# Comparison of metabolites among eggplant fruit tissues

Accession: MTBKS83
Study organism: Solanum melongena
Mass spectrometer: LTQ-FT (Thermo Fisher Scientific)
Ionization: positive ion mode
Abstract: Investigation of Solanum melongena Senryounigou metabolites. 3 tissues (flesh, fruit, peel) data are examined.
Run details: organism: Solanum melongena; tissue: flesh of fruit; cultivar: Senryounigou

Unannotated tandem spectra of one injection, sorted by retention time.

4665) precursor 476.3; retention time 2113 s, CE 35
strong (>30%): 335.3
medium (5-30%): 336.3
weak (<5%): 458.2

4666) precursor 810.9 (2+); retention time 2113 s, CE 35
strong (>30%): 680.1 736.6
medium (5-30%): 666.0 681.0 722.7 737.6 788.2 793.3 994.5 1065.5 1066.6 1164.7 1165.6 1221.5 1222.6
weak (<5%): 308.2 478.3 626.4 667.1 723.6 727.4 728.1 780.4 789.2 794.1 995.5 1166.6 1223.6

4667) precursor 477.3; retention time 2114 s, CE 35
strong (>30%): 335.3
medium (5-30%): 336.3
weak (<5%): 337.4 458.3

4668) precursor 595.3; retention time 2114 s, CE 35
strong (>30%): 335.3
medium (5-30%): 261.2 336.3 559.2 577.3
weak (<5%): 243.2 279.1 287.5 299.3 317.3 381.5 382.5 423.3 481.3 553.9 576.7 578.4

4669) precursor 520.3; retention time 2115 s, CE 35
strong (>30%): 335.4
medium (5-30%): 336.4 502.2
weak (<5%): 242.2 348.4 415.4 503.3

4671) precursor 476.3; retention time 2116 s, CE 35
strong (>30%): 335.4
medium (5-30%): 336.5
weak (<5%): 458.2 459.3

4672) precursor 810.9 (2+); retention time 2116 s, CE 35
strong (>30%): 680.1 736.6
medium (5-30%): 666.0 666.7 681.2 722.6 723.7 727.6 737.6 788.1 793.6 1065.6 1164.6 1165.7 1221.6 1222.7
weak (<5%): 308.3 538.3 671.2 728.2 788.9 789.7 792.9 994.6 1066.6 1136.7 1166.7 1223.7

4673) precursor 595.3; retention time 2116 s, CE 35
strong (>30%): 335.3
medium (5-30%): 317.3 336.4 559.3 577.1
weak (<5%): 243.1 261.0 299.1 578.4

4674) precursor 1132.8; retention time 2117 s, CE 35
strong (>30%): 1101.5
medium (5-30%): 1102.5
weak (<5%): 665.4 859.4 892.4 1043.4 1044.7 1112.7

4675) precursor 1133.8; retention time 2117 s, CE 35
strong (>30%): 1101.4 1102.5
weak (<5%): 581.3 665.4 666.4 1043.7 1084.6 1103.6

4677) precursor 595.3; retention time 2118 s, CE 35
strong (>30%): 335.4
medium (5-30%): 577.2
weak (<5%): 175.2 243.3 261.3 317.3 336.4 381.2 559.2 572.0

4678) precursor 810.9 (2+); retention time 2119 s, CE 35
strong (>30%): 679.9 680.6 736.5 737.1 1164.6
medium (5-30%): 308.3 666.1 666.9 681.5 722.6 723.6 727.6 728.5 738.2 787.9 788.7 793.6 994.5 1065.6 1066.5 1165.6 1166.6 1221.6 1222.6
weak (<5%): 538.4 792.9 794.6 1223.6

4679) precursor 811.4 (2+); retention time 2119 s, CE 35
strong (>30%): 680.1 736.4 737.1
medium (5-30%): 666.2 667.1 681.1 722.7 723.7 727.4 728.2 738.2 787.9 788.6 793.7 994.5 1065.5 1066.6 1164.5 1165.6 1166.8 1221.6 1222.6
weak (<5%): 308.2 439.5 538.3 780.7 995.5 1223.6

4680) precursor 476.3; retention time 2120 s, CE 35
strong (>30%): 335.3
medium (5-30%): 336.3
weak (<5%): 458.3 459.3

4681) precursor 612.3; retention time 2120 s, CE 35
strong (>30%): 397.3 398.4 448.3 449.3 578.3
medium (5-30%): 195.2 236.2 335.3 365.3 366.4 368.3 369.3 399.4 436.4 437.2 450.2 577.2 579.4
weak (<5%): 174.4 196.2 225.2 237.3 337.2 400.3 561.3 592.1 593.3 595.1

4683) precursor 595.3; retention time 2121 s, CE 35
strong (>30%): 335.3
medium (5-30%): 261.1 559.3 577.2
weak (<5%): 201.4 243.3 263.0 281.3 317.3 335.9 336.5 381.2 383.4 434.6 503.4 578.2

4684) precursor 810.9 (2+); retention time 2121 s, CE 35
strong (>30%): 679.8 680.5 722.7 736.3 737.1
medium (5-30%): 308.3 666.1 667.1 727.6 738.1 788.2 789.0 793.6 794.4 994.5 995.5 1065.5 1066.6 1164.6 1165.6 1221.5 1222.7
weak (<5%): 439.3 672.0 681.6 780.6 792.8 1166.7

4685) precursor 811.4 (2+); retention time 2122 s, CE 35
strong (>30%): 680.1 736.4 737.1 1164.6
medium (5-30%): 666.2 667.0 681.1 722.7 723.5 727.8 728.7 738.1 788.1 789.1 793.5 794.5 994.6 1065.6 1066.6 1165.7 1166.7 1221.6 1222.6
weak (<5%): 308.3 995.4 1136.7 1181.9 1223.8

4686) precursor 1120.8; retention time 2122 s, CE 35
strong (>30%): 665.5 666.4 1044.6 1102.5
medium (5-30%): 647.3 648.4 743.3 893.3 1043.5 1045.4 1084.7 1085.7 1101.8 1103.5
weak (<5%): 339.4 485.4 562.4 582.6 633.6 667.4 822.1 859.6 860.4 875.4 911.5 1087.0 1088.5 1095.0

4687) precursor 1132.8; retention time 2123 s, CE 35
strong (>30%): 1101.5
medium (5-30%): 665.5
weak (<5%): 647.6 892.5 1043.1 1043.8 1083.4 1102.4

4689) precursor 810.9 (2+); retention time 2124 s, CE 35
strong (>30%): 680.1 736.4 737.1 1164.6
medium (5-30%): 308.3 666.1 667.1 681.1 722.6 723.5 727.7 738.1 788.2 793.7 994.5 1065.6 1066.6 1165.6 1166.6 1221.6 1222.6
weak (<5%): 439.2 456.2 538.4 671.4 728.4 789.3 995.4

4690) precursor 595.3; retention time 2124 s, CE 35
strong (>30%): 335.4
medium (5-30%): 336.4 559.2 577.3
weak (<5%): 242.0 261.2 317.2 381.4 382.1 383.4 392.6 434.5 459.5 493.6 548.4 560.0 563.2 575.8 576.6 578.5 585.0

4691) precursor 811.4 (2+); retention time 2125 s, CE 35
strong (>30%): 679.8 680.6 736.4 737.0
medium (5-30%): 308.3 666.1 681.5 722.7 727.6 738.0 788.2 788.8 793.3 794.2 994.6 1065.5 1066.6 1164.6 1165.6 1166.7 1221.7 1222.6
weak (<5%): 456.3 657.5 723.6 789.4 995.7 1223.7

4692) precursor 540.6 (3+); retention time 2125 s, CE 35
strong (>30%): 736.4 737.1
medium (5-30%): 491.5 498.5 509.8 525.8 680.0 738.0
weak (<5%): 406.8 454.2 456.4 474.9 482.2 483.2 484.1 486.4 489.3 497.7 510.9 524.8 526.7 555.4 582.8 611.8 626.3 680.9 728.1 808.3

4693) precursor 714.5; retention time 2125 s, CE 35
strong (>30%): 573.4 574.5
weak (<5%): 571.4 587.8 599.9 600.6 601.6 602.6 695.6

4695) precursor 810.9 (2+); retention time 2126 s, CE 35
strong (>30%): 679.9 680.6 736.4 737.1
medium (5-30%): 308.1 666.1 667.0 722.7 723.5 727.7 738.0 788.2 793.2 794.2 994.5 1065.5 1066.6 1164.6 1165.6 1166.7 1221.6 1222.6
weak (<5%): 456.3 626.4 671.3 789.2 995.6 1223.7

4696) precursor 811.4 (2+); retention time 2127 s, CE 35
strong (>30%): 680.1 736.4 737.1
medium (5-30%): 666.2 667.2 680.9 681.6 722.6 723.6 727.8 738.0 788.1 793.2 794.1 994.5 1065.6 1066.6 1164.6 1165.7 1221.7 1222.6
weak (<5%): 308.4 421.3 456.3 671.5 789.2 1166.8 1223.6

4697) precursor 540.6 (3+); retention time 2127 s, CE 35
strong (>30%): 736.7
medium (5-30%): 491.4 497.9 510.0 525.6 680.5 737.6
weak (<5%): 405.1 456.2 482.0 484.1 492.1 583.0 626.6 679.8 808.5

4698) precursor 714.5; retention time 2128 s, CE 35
strong (>30%): 573.5 574.5
medium (5-30%): 600.5 601.6
weak (<5%): 317.1 318.4 504.5 599.8 695.6

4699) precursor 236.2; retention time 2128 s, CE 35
strong (>30%): 86.1
medium (5-30%): 87.0

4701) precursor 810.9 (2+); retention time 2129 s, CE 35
strong (>30%): 679.9 680.5 736.6
medium (5-30%): 666.1 722.7 737.6 788.2 789.1 793.6 994.6 1065.6 1164.6 1165.6 1221.5 1222.6
weak (<5%): 308.3 626.4 667.0 681.5 723.7 727.7 792.8 995.6 1066.6 1136.7 1166.6 1223.6 1358.7

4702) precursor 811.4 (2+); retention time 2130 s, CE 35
strong (>30%): 680.1 736.6
medium (5-30%): 665.9 666.6 681.1 722.7 737.6 788.1 793.1 1065.5 1164.6 1165.5 1221.6
weak (<5%): 308.3 667.5 671.5 723.4 724.2 727.7 728.6 789.2 794.2 994.4 995.6 1066.5 1166.7 1222.6 1223.6

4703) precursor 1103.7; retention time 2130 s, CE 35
strong (>30%): 665.3 666.4 1043.5
medium (5-30%): 485.4 486.4 504.4 536.3 607.3 647.3 648.4 667.4 891.7 892.5 893.4 1044.6 1045.7 1083.6 1084.6
weak (<5%): 339.3 598.3 608.4 649.3 745.3 834.6 835.5 859.3 874.5 1085.7

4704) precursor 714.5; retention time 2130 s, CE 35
strong (>30%): 573.5 574.6
medium (5-30%): 600.5 601.5
weak (<5%): 475.4 502.7 547.0 553.7 571.5 599.6 602.6 653.5

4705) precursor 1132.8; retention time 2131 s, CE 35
strong (>30%): 1101.4
medium (5-30%): 1100.8 1102.5
weak (<5%): 665.4 892.5 1043.6 1083.9

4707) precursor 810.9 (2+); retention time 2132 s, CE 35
strong (>30%): 680.1 736.7
medium (5-30%): 666.1 681.1 722.7 727.7 737.6 787.9 788.7 793.3 1065.5 1164.5 1165.6 1221.5 1222.6
weak (<5%): 308.3 439.3 666.9 671.2 723.6 728.3 780.4 994.5 995.6 1066.5 1067.5 1166.8 1223.5

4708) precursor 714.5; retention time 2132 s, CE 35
strong (>30%): 573.5 574.5
medium (5-30%): 600.7
weak (<5%): 304.4 317.4 433.8 536.2 599.3 601.5 663.2 697.5

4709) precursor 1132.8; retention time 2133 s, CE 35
strong (>30%): 1101.5
medium (5-30%): 1102.5
weak (<5%): 665.3 892.9 1043.4 1044.4 1083.6 1099.5

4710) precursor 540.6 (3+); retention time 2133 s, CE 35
strong (>30%): 736.6
medium (5-30%): 491.6 497.9 509.8 525.6 680.2 737.6
weak (<5%): 405.0 454.1 456.3 484.0 492.4 510.7 582.9 626.5 627.5 681.1 728.0 738.5 808.2 1065.6

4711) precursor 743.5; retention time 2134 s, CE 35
strong (>30%): 571.5 693.7
medium (5-30%): 307.4 335.4 572.5 598.8 599.6 600.5 607.3 608.4 629.7 630.6 655.7 656.7 661.4 680.4 684.5 694.4 725.3 726.8
weak (<5%): 373.7 415.2 492.6 593.4 597.7 617.7 679.0 707.4

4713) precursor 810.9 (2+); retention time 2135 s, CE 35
strong (>30%): 680.1 736.6
medium (5-30%): 665.9 666.6 681.1 722.6 727.9 737.6 788.2 793.7 1065.6 1164.7 1165.6 1221.5 1222.6
weak (<5%): 308.2 456.3 657.6 723.6 789.2 792.8 994.5 995.6 1066.6 1067.5 1166.7 1181.6 1223.6

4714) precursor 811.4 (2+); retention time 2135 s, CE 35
strong (>30%): 680.5 736.6
medium (5-30%): 666.2 679.8 722.4 723.1 727.7 737.6 788.2 793.2 1065.5 1164.6 1165.5 1221.7 1222.7
weak (<5%): 308.3 421.4 439.3 667.0 681.6 728.5 789.2 794.2 994.5 995.4 1066.5 1166.6 1223.6

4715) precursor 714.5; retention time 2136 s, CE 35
strong (>30%): 573.5
medium (5-30%): 574.5 600.4
weak (<5%): 435.5 588.4 601.5 602.6

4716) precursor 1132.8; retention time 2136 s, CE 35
strong (>30%): 1101.5
weak (<5%): 665.5 892.4 1043.5 1102.6

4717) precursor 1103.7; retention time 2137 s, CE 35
strong (>30%): 665.3 666.4
medium (5-30%): 339.2 485.4 486.3 487.4 504.3 598.3 607.4 632.3 647.3 648.4 745.3 892.6 893.3 1043.4 1044.5 1045.6 1083.6 1084.6
weak (<5%): 536.1 608.4 667.6 834.5 891.8 894.4 988.7 1085.6

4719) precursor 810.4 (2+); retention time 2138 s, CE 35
strong (>30%): 666.1 680.1 736.3 737.1 788.2 1164.6
medium (5-30%): 456.3 667.0 681.1 722.4 723.1 727.9 793.3 794.1 994.5 1065.5 1066.5 1165.6 1166.6 1221.6 1222.7
weak (<5%): 308.3 555.4 671.4 789.1 995.5 1137.7 1223.8

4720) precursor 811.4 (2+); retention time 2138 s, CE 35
strong (>30%): 680.1 736.7
medium (5-30%): 666.2 681.1 722.6 727.8 737.6 788.1 793.3 1065.6 1164.7 1165.6 1221.6
weak (<5%): 439.4 456.4 538.3 667.0 723.5 789.0 794.1 994.5 995.6 1066.6 1067.6 1136.6 1166.6 1222.7 1223.6

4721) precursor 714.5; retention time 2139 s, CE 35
strong (>30%): 573.5 574.6
medium (5-30%): 600.8
weak (<5%): 571.7 599.6 601.5

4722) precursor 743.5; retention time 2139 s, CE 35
strong (>30%): 571.5 693.7
medium (5-30%): 335.5 373.3 391.2 415.4 471.5 521.3 572.4 599.5 603.1 607.4 608.1 608.9 617.4 656.0 694.3 725.2 728.1
weak (<5%): 253.4 284.6 311.4 329.2 556.2 600.6 601.5 630.1 680.5

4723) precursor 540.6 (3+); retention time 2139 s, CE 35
strong (>30%): 736.6
medium (5-30%): 491.3 498.0 509.8 680.1 737.6
weak (<5%): 405.3 453.7 482.0 483.6 489.2 491.9 524.9 525.7 583.1 626.4 808.4

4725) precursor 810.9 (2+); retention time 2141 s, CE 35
strong (>30%): 679.8 680.6 736.6
medium (5-30%): 666.1 722.3 723.2 737.6 788.1 789.0 793.8 994.5 1065.6 1164.6 1165.7 1221.6 1222.6
weak (<5%): 421.4 538.3 555.5 667.1 671.1 727.7 728.4 792.9 995.5 1037.6 1066.6 1166.6
